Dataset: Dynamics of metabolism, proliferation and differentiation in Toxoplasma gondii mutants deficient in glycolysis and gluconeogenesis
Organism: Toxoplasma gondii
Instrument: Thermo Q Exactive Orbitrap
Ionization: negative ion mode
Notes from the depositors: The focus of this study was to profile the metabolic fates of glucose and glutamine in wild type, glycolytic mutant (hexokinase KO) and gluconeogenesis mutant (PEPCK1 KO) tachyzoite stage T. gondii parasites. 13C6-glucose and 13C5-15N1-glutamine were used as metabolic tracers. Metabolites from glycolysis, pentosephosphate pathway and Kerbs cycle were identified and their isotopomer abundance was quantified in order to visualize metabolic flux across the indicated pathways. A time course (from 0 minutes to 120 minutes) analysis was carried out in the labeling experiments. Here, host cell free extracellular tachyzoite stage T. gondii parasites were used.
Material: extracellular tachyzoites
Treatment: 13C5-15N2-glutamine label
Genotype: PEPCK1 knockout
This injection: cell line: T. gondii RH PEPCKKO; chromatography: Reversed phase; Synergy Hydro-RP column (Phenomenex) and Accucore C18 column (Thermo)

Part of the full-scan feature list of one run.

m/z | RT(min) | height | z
305.081 | 2.38 | 2.1e6 | -
127.039 | 2.50 | 4.1e5 | 1
319.097 | 2.64 | 2.0e6 | -
126.880 | 3.31 | 4.3e5 | -
127.039 | 3.46 | 3.7e5 | -
235.926 | 3.71 | 7.1e5 | -
127.039 | 3.71 | 4.0e5 | -
127.039 | 3.87 | 3.7e5 | -
259.130 | 4.16 | 3.8e5 | 1
127.039 | 4.51 | 4.3e5 | -
127.039 | 4.86 | 4.2e5 | -
127.039 | 5.25 | 3.8e5 | -
127.039 | 5.37 | 4.0e5 | -
145.049 | 5.54 | 3.9e5 | 1
127.039 | 5.82 | 4.8e5 | -
145.049 | 6.41 | 4.0e5 | -
145.049 | 7.80 | 4.4e5 | -
145.049 | 8.17 | 4.2e5 | 1
145.049 | 8.55 | 4.3e5 | 1
136.908 | 8.61 | 3.7e5 | -
187.097 | 8.78 | 2.4e6 | 1
145.049 | 8.78 | 4.2e5 | -
126.880 | 8.92 | 5.7e5 | -
170.870 | 8.94 | 8.1e5 | -
190.928 | 9.07 | 2.5e6 | -
129.018 | 9.09 | 4.0e5 | -
180.899 | 9.58 | 9.2e5 | -
258.916 | 9.59 | 5.6e5 | -
320.886 | 9.70 | 4.0e5 | -
230.955 | 9.70 | 3.8e5 | -
172.867 | 9.71 | 5.4e5 | -
326.903 | 9.81 | 4.3e5 | -
201.112 | 10.01 | 4.1e5 | 1
146.937 | 10.38 | 1.3e6 | -
159.065 | 10.40 | 8.0e5 | -
145.049 | 10.40 | 5.7e5 | -
129.018 | 10.40 | 4.4e5 | -
164.926 | 10.61 | 1.2e6 | 1
158.977 | 10.72 | 7.8e5 | -
145.050 | 10.73 | 5.5e5 | 1
215.128 | 10.78 | 8.2e5 | -
129.018 | 10.96 | 4.2e5 | -
242.176 | 10.97 | 2.3e6 | 1
303.218 | 10.98 | 5.8e5 | 1
329.234 | 11.00 | 5.3e5 | 1
445.114 | 11.01 | 1.4e6 | 1
303.218 | 11.26 | 3.8e6 | 1
371.205 | 11.26 | 4.9e5 | 1
339.194 | 11.26 | 3.9e5 | 1
126.880 | 11.32 | 4.3e5 | -
166.923 | 11.42 | 3.9e5 | -
229.144 | 11.50 | 4.4e5 | -
305.118 | 11.76 | 7.8e5 | 1
221.800 | 11.76 | 4.4e5 | -
129.018 | 11.76 | 3.7e5 | -
242.943 | 11.87 | 1.2e6 | -
154.973 | 11.87 | 7.9e5 | -
331.249 | 12.05 | 2.9e6 | 1
174.955 | 12.05 | 5.7e6 | -
180.972 | 12.05 | 1.6e6 | -
244.061 | 12.12 | 3.8e5 | 1
243.160 | 12.17 | 1.5e6 | 1
103.039 | 12.18 | 8.2e5 | -
199.076 | 12.22 | 4.1e5 | -
369.223 | 12.37 | 9.5e5 | 1
400.240 | 12.37 | 8.4e5 | 1
461.208 | 12.37 | 7.3e5 | -
391.205 | 12.37 | 5.1e5 | 1
663.506 | 12.37 | 4.4e5 | 1
331.249 | 12.37 | 3.7e7 | 1
467.224 | 12.37 | 9.3e5 | 1
685.488 | 12.38 | 4.5e5 | 1
431.174 | 12.38 | 4.4e5 | 1
399.237 | 12.38 | 4.1e6 | -
367.226 | 12.38 | 3.1e6 | 1
389.208 | 12.38 | 1.5e6 | -
333.255 | 12.38 | 9.0e5 | 1
457.196 | 12.38 | 4.7e5 | 1
103.039 | 12.39 | 7.1e5 | -
152.977 | 12.43 | 4.5e5 | -
305.118 | 12.50 | 6.3e5 | 1
429.081 | 12.51 | 3.7e5 | -
221.800 | 12.52 | 4.5e5 | -
157.871 | 12.71 | 2.6e6 | -
223.798 | 12.71 | 5.8e5 | -
684.382 | 12.74 | 4.2e5 | 1
310.931 | 12.80 | 5.6e5 | -
322.130 | 12.84 | 1.2e6 | -
127.039 | 12.84 | 7.7e5 | -
129.018 | 12.84 | 5.1e5 | -
309.171 | 12.84 | 3.8e5 | 1
339.181 | 12.84 | 7.3e5 | -
145.050 | 12.84 | 6.3e5 | -
131.034 | 12.84 | 3.9e5 | -
587.360 | 12.85 | 4.0e6 | 1
407.169 | 12.85 | 5.7e5 | 1
610.345 | 12.85 | 4.3e5 | -
329.153 | 12.86 | 5.3e6 | 1
491.122 | 12.86 | 8.2e5 | 1
393.101 | 12.86 | 6.3e5 | 1
293.176 | 12.87 | 8.5e7 | 1
361.164 | 12.87 | 8.7e6 | 1
236.105 | 12.87 | 3.6e6 | 1
221.154 | 12.87 | 2.4e6 | 1
351.135 | 12.87 | 2.4e6 | 1
429.151 | 12.87 | 1.8e6 | 1
331.150 | 12.87 | 1.6e6 | 1
220.146 | 12.87 | 1.5e6 | 1
423.134 | 12.87 | 1.3e6 | 1
609.341 | 12.87 | 1.3e6 | -
419.122 | 12.87 | 7.0e5 | -
497.139 | 12.87 | 4.2e5 | 1
378.193 | 12.87 | 4.5e5 | -
378.153 | 12.87 | 3.7e5 | -
543.258 | 12.90 | 1.8e6 | 1
236.142 | 12.91 | 4.2e5 | -
143.034 | 12.91 | 3.9e5 | -
129.018 | 12.95 | 4.4e5 | -
309.171 | 13.26 | 2.1e6 | 1
350.104 | 13.26 | 8.0e5 | -
336.222 | 13.26 | 7.1e5 | 1
543.259 | 13.29 | 5.6e5 | 1
193.086 | 13.35 | 2.4e6 | -
512.300 | 13.39 | 2.6e6 | 1
502.272 | 13.39 | 4.4e5 | 1
580.288 | 13.39 | 3.7e5 | 1
569.274 | 13.43 | 7.7e5 | -
135.970 | 13.43 | 4.4e5 | -
154.973 | 13.44 | 7.7e5 | -
432.188 | 13.47 | 4.6e5 | 1
423.152 | 13.47 | 4.3e5 | -
431.184 | 13.49 | 2.3e6 | -
421.156 | 13.49 | 1.7e6 | -
155.873 | 13.56 | 4.1e6 | -
157.871 | 13.56 | 3.2e6 | -
223.798 | 13.56 | 7.2e5 | -
221.800 | 13.56 | 5.6e5 | -
450.263 | 13.64 | 7.3e5 | 1
512.300 | 13.66 | 1.1e6 | 1
240.132 | 13.68 | 7.0e5 | -
195.138 | 13.68 | 6.6e5 | 1
239.129 | 13.69 | 5.2e6 | -
307.116 | 13.70 | 4.1e5 | -
225.796 | 13.73 | 3.9e5 | -
241.144 | 13.80 | 2.1e6 | 1
159.868 | 13.81 | 5.8e5 | -
129.055 | 13.82 | 4.7e5 | -
538.316 | 13.83 | 1.2e6 | -
293.176 | 13.89 | 3.1e6 | 1
418.225 | 13.91 | 4.2e5 | 1
350.237 | 13.92 | 3.5e6 | 1
129.018 | 13.94 | 4.1e5 | -
103.039 | 13.97 | 8.6e5 | -
315.254 | 14.06 | 7.4e5 | 1
538.316 | 14.06 | 7.5e5 | 1
407.187 | 14.06 | 3.7e5 | 1
194.082 | 14.08 | 6.5e6 | 1
248.960 | 14.09 | 5.5e5 | -
283.138 | 14.11 | 3.9e5 | -
266.104 | 14.14 | 4.6e5 | -
476.279 | 14.15 | 1.3e6 | 1
524.279 | 14.17 | 5.3e5 | 1
500.279 | 14.19 | 1.6e6 | 1
619.290 | 14.19 | 1.9e6 | 1
241.144 | 14.23 | 6.1e5 | -
407.187 | 14.23 | 4.7e5 | 1
134.864 | 14.27 | 4.7e6 | -
132.867 | 14.27 | 4.4e6 | -
136.862 | 14.27 | 1.5e6 | -
612.331 | 14.30 | 5.3e5 | 1
315.254 | 14.31 | 1.5e6 | 1
300.124 | 14.31 | 1.2e6 | 1
564.332 | 14.31 | 7.4e5 | 1
588.332 | 14.33 | 2.2e6 | 1
361.181 | 14.34 | 1.3e6 | 1
544.967 | 14.34 | 3.9e5 | -
207.102 | 14.38 | 6.6e5 | 1
526.295 | 14.41 | 3.9e5 | 1
578.328 | 14.41 | 9.1e5 | 1
313.239 | 14.42 | 1.3e6 | 1
558.284 | 14.44 | 8.4e5 | 1
394.297 | 14.44 | 7.3e5 | 1
315.254 | 14.52 | 9.6e5 | -
178.880 | 14.53 | 1.7e6 | -
180.878 | 14.53 | 6.6e5 | -
215.165 | 14.55 | 8.4e5 | 1
614.347 | 14.55 | 6.5e5 | 1
255.139 | 14.58 | 5.9e6 | 1
361.181 | 14.61 | 6.0e5 | 1
277.145 | 14.61 | 4.4e5 | 1
568.363 | 14.62 | 4.3e5 | 1
857.676 | 14.63 | 3.8e5 | -
127.039 | 14.64 | 8.0e5 | 1
364.253 | 14.67 | 8.7e5 | 1
528.274 | 14.67 | 6.8e5 | 1
116.927 | 14.70 | 5.2e5 | -
116.927 | 14.72 | 6.4e5 | -
590.347 | 14.72 | 6.8e5 | 1
452.279 | 14.80 | 3.9e5 | 1
135.970 | 14.81 | 5.1e5 | -
621.305 | 14.81 | 4.6e5 | -
546.282 | 14.83 | 9.9e5 | 1
127.039 | 14.83 | 7.0e5 | -
478.294 | 14.83 | 7.6e6 | 1
627.406 | 14.83 | 7.9e5 | 1
536.253 | 14.83 | 4.1e5 | 1
395.238 | 14.85 | 6.4e5 | 1
616.326 | 14.86 | 4.3e5 | 1
571.290 | 14.86 | 5.9e5 | 1
516.185 | 14.86 | 5.3e5 | -
385.210 | 14.86 | 4.7e5 | 1
309.153 | 14.87 | 4.8e5 | -
627.406 | 14.87 | 1.1e6 | 1
540.332 | 14.87 | 7.7e5 | 1
239.067 | 14.91 | 4.5e5 | 1
388.156 | 14.92 | 1.2e6 | 1
433.128 | 14.92 | 6.1e5 | -
229.181 | 14.92 | 5.9e5 | 1
365.141 | 14.96 | 2.3e6 | -
355.112 | 14.96 | 6.5e5 | -
233.154 | 15.00 | 8.0e6 | 1
366.144 | 15.01 | 3.8e5 | -
594.964 | 15.04 | 8.9e5 | -
379.269 | 15.08 | 5.0e6 | 1
300.124 | 15.11 | 4.2e5 | 1
115.920 | 15.12 | 1.1e6 | -
540.332 | 15.16 | 9.2e5 | 1
297.243 | 15.16 | 6.1e5 | -
568.352 | 15.16 | 4.1e5 | -
566.347 | 15.16 | 6.5e6 | -
634.334 | 15.16 | 9.9e5 | 1
557.321 | 15.16 | 3.7e5 | -
243.196 | 15.17 | 1.3e7 | 1
436.284 | 15.17 | 3.0e6 | 1
311.184 | 15.17 | 1.6e6 | 1
567.350 | 15.18 | 1.9e6 | -
556.318 | 15.18 | 1.2e6 | -
127.039 | 15.18 | 6.9e5 | -
418.280 | 15.19 | 1.1e6 | 1
369.240 | 15.23 | 4.5e5 | -
234.150 | 15.24 | 3.1e6 | 1
409.312 | 15.24 | 5.4e5 | 1
127.039 | 15.26 | 6.8e5 | -
361.206 | 15.30 | 6.2e5 | 1
269.212 | 15.35 | 8.0e5 | 1
127.039 | 15.36 | 6.5e5 | 1
457.227 | 15.38 | 4.3e5 | 1
462.300 | 15.39 | 6.4e5 | -
284.223 | 15.40 | 5.9e5 | 1
265.148 | 15.43 | 2.3e6 | -
297.153 | 15.43 | 2.8e7 | 1
115.920 | 15.43 | 2.7e6 | -
127.039 | 15.45 | 7.0e5 | -
250.145 | 15.45 | 1.7e7 | 1
311.202 | 15.45 | 3.2e6 | 1
258.150 | 15.48 | 6.6e6 | 1
257.212 | 15.49 | 1.2e6 | -
127.039 | 15.49 | 6.2e5 | -
132.922 | 15.49 | 4.1e5 | -
127.039 | 15.51 | 6.3e5 | -
249.150 | 15.53 | 4.2e6 | 1
103.039 | 15.56 | 6.5e5 | -
127.039 | 15.56 | 6.2e5 | -
132.922 | 15.56 | 4.5e5 | -
132.922 | 15.59 | 4.6e5 | -
688.493 | 15.62 | 7.6e5 | -
118.923 | 15.62 | 5.3e5 | -
132.922 | 15.62 | 5.2e5 | -
794.951 | 15.62 | 4.6e5 | 1
127.039 | 15.62 | 6.5e5 | -
257.212 | 15.65 | 6.1e5 | 1
621.305 | 15.68 | 5.8e5 | 1
644.961 | 15.71 | 1.3e6 | 1
129.018 | 15.72 | 3.8e5 | -
127.039 | 15.73 | 6.4e5 | -
127.039 | 15.79 | 6.6e5 | -
220.146 | 15.83 | 1.3e6 | 1
127.039 | 15.87 | 6.4e5 | -
257.212 | 15.88 | 4.4e5 | 1
597.305 | 15.89 | 3.2e6 | -
127.039 | 15.91 | 6.6e5 | -
114.933 | 15.91 | 5.1e5 | -
598.309 | 15.92 | 9.4e5 | -
383.190 | 15.93 | 5.4e5 | 1
571.290 | 15.93 | 4.4e5 | -
127.039 | 15.94 | 6.4e5 | -
832.608 | 15.94 | 4.3e5 | 1
666.060 | 15.96 | 6.0e5 | -
127.039 | 15.99 | 6.2e5 | 1
367.244 | 16.00 | 9.4e5 | -
127.039 | 16.01 | 5.6e5 | 1
132.867 | 16.02 | 1.4e6 | -
127.039 | 16.02 | 6.4e5 | -
416.284 | 16.02 | 5.7e5 | 1
380.160 | 16.03 | 3.6e5 | -
599.321 | 16.05 | 4.0e5 | -
377.273 | 16.06 | 3.0e6 | -
369.240 | 16.06 | 5.4e5 | -
431.193 | 16.06 | 3.7e5 | 1
387.156 | 16.09 | 8.6e5 | 1
309.175 | 16.11 | 8.9e5 | -
314.168 | 16.11 | 6.3e5 | -
378.276 | 16.12 | 7.0e5 | -
127.039 | 16.12 | 6.2e5 | -
643.444 | 16.12 | 4.0e5 | 1
127.039 | 16.14 | 5.9e5 | 1
311.169 | 16.14 | 7.7e7 | 1
502.340 | 16.14 | 2.9e6 | -
369.127 | 16.14 | 7.2e5 | 1
714.508 | 16.17 | 3.9e5 | -
132.867 | 16.19 | 1.5e6 | -
271.228 | 16.20 | 6.6e5 | 1
127.039 | 16.22 | 6.9e5 | -
127.039 | 16.27 | 5.4e5 | -
418.280 | 16.29 | 6.5e5 | 1
381.174 | 16.30 | 3.0e6 | 1
492.311 | 16.30 | 2.1e6 | 1
136.890 | 16.30 | 1.4e6 | -
645.408 | 16.30 | 1.3e6 | 1
519.330 | 16.30 | 1.0e6 | 1
672.427 | 16.30 | 5.5e5 | -
543.351 | 16.30 | 3.7e5 | -
427.158 | 16.32 | 4.6e5 | 1
127.039 | 16.35 | 5.8e5 | -
694.957 | 16.36 | 1.5e6 | 1
570.327 | 16.36 | 9.0e5 | -
114.933 | 16.41 | 5.1e5 | -
127.039 | 16.42 | 5.8e5 | -
542.353 | 16.43 | 1.5e6 | -
503.342 | 16.43 | 9.8e5 | -
690.508 | 16.43 | 6.1e5 | -
126.904 | 16.43 | 5.1e5 | -
571.329 | 16.43 | 4.2e5 | 1
356.161 | 16.43 | 3.7e5 | -
894.945 | 16.44 | 4.8e5 | -
541.351 | 16.46 | 4.1e6 | -
355.158 | 16.46 | 1.7e6 | -
183.010 | 16.46 | 7.8e5 | -
323.169 | 16.46 | 7.0e5 | -
127.039 | 16.47 | 5.3e5 | -
353.200 | 16.51 | 7.6e5 | 1
421.227 | 16.53 | 7.1e5 | -
127.039 | 16.54 | 5.7e5 | -
132.922 | 16.55 | 6.1e5 | -
127.039 | 16.62 | 6.1e5 | 1
403.158 | 16.63 | 6.5e5 | 1
118.003 | 16.68 | 6.0e5 | -
544.967 | 16.68 | 5.2e5 | -
144.922 | 16.68 | 2.7e6 | -
157.900 | 16.68 | 6.4e5 | -
158.071 | 16.68 | 3.9e5 | -
668.415 | 16.69 | 8.5e5 | 1
494.970 | 16.69 | 4.3e5 | -
723.424 | 16.69 | 4.2e5 | 1
116.927 | 16.72 | 1.1e7 | -
115.920 | 16.72 | 6.1e6 | -
135.970 | 16.72 | 5.0e6 | -
134.893 | 16.72 | 4.4e6 | -
271.228 | 16.72 | 1.5e6 | -
117.927 | 16.72 | 1.2e6 | 1
183.934 | 16.72 | 1.2e6 | -
480.310 | 16.72 | 7.2e5 | 1
118.923 | 16.72 | 4.3e5 | -
429.174 | 16.72 | 4.0e5 | 1
118.926 | 16.72 | 3.8e5 | -
327.127 | 16.72 | 3.2e6 | 1
742.540 | 16.72 | 1.6e6 | 1
645.408 | 16.72 | 1.5e6 | 1
694.448 | 16.72 | 1.0e6 | 1
126.904 | 16.72 | 6.3e5 | -
672.428 | 16.72 | 5.7e5 | -
731.543 | 16.72 | 5.2e5 | -
339.200 | 16.74 | 1.3e6 | -
353.143 | 16.74 | 9.8e5 | 1
397.227 | 16.74 | 6.3e5 | 1
127.039 | 16.75 | 6.0e5 | -
116.920 | 16.75 | 7.9e5 | -
182.045 | 16.75 | 3.9e5 | -
127.039 | 16.79 | 5.1e5 | -
132.922 | 16.79 | 5.1e5 | -
127.039 | 16.84 | 6.4e5 | -
132.922 | 16.84 | 4.9e5 | -
367.264 | 16.88 | 5.8e5 | 1
132.922 | 16.88 | 4.5e5 | -
844.948 | 16.90 | 7.5e5 | 1
127.039 | 16.90 | 6.6e5 | -
325.184 | 16.90 | 2.7e7 | 1
702.509 | 16.95 | 9.2e6 | 1
716.524 | 16.95 | 4.0e6 | 1
728.524 | 16.95 | 2.1e6 | -
418.280 | 16.95 | 1.4e6 | -
730.540 | 16.95 | 1.4e6 | -
744.954 | 16.95 | 1.3e6 | -
747.519 | 16.95 | 4.0e5 | -
857.676 | 16.95 | 3.7e5 | -
127.039 | 16.96 | 7.6e5 | -
721.503 | 16.98 | 4.6e5 | 1
293.180 | 16.99 | 1.3e6 | -
729.528 | 16.99 | 9.4e5 | -
369.240 | 17.00 | 1.1e6 | -
